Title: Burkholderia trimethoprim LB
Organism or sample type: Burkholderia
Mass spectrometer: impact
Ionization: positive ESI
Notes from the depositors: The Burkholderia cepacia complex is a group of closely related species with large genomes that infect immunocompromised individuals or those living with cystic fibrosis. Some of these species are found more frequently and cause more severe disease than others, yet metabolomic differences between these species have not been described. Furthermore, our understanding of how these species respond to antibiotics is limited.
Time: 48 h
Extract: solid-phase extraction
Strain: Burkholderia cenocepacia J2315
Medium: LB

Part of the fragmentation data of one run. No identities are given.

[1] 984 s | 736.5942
381.297  999
378.289  225
382.300  172
557.443  142
378.791  120
557.944  100
558.447  39
379.292  31
563.503  24
245.158  23

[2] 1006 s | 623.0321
623.034  999
540.008  841
393.971  414
477.989  360
475.997  312
115.087  223

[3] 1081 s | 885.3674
119.085  999
885.367  600
91.054  154
120.089  113
377.055  103
689.243  80
649.212  61
455.103  53
807.320  53
767.291  47
495.135  43
571.164  43
83.049  37
337.025  35

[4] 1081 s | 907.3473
907.349  999
515.198  15

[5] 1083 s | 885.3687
119.086  999
885.367  900
91.054  156
689.244  113
377.056  101
120.089  93
649.215  66
807.324  64
767.286  59
495.132  52
690.246  49
83.049  45
455.102  45

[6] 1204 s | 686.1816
223.064  999
281.051  815
355.070  719
371.101  585
299.062  579
225.043  456
207.033  410
73.047  337
267.000  267
356.071  267
686.182  257
297.083  208
285.010  204
282.052  203

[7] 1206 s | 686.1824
223.064  999
281.051  798
355.070  791
371.102  782
299.062  678
225.043  486
686.182  385
207.032  365
297.082  303
73.047  283
356.071  272
285.011  253
266.999  246
372.102  222

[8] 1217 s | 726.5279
119.086  999
726.529  279
120.089  97
129.055  73
681.473  72
135.082  47
91.055  38
111.044  37
682.477  36
164.008  26
107.086  25

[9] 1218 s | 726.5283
119.086  999
726.529  285
681.474  105
120.089  90
129.054  63
682.475  46
135.081  42

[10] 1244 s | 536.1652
281.052  999
299.062  689
147.066  498
149.045  460
73.047  354
282.053  255
503.109  244
300.063  168
519.141  149
221.085  147
536.166  133
326.966  132
344.978  128
283.049  115

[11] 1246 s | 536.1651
281.051  999
299.062  618
147.066  480
149.045  377
73.047  310
282.052  262
503.107  251
519.139  169
300.063  156
536.166  143
326.966  142
221.084  127
344.977  112
504.109  110

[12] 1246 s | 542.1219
542.123  999
283.049  103
149.044  49

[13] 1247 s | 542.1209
542.122  999
283.046  105
149.063  88
149.044  62
147.064  60
73.047  59

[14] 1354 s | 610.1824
355.069  999
73.047  778
610.184  736
221.084  635
281.051  509
266.999  479
147.065  430
285.009  373
299.061  363
356.071  351
149.045  305
239.095  290
400.984  212
357.068  145

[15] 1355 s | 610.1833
355.070  999
73.047  805
610.184  723
221.084  573
266.999  517
281.051  428
147.065  423
285.010  395
149.045  362
299.062  342
356.071  299
239.095  280
357.067  136
400.985  133

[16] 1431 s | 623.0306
623.031  999
540.007  796
477.990  443
393.969  427
475.995  322
558.015  295
455.986  281
413.978  258
331.954  224
351.958  218
415.974  186

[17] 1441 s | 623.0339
623.032  999
540.007  744
393.968  416
477.989  374
475.991  274

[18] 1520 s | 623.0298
623.035  999
540.006  936
477.988  704
393.970  466
331.953  302

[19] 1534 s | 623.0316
540.007  999
623.034  990
393.970  586
477.991  481
413.978  426
351.961  406
415.973  402
455.988  392
331.954  377
558.018  325

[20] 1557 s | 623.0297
623.034  999
540.007  804
558.016  400
393.969  323
455.988  321
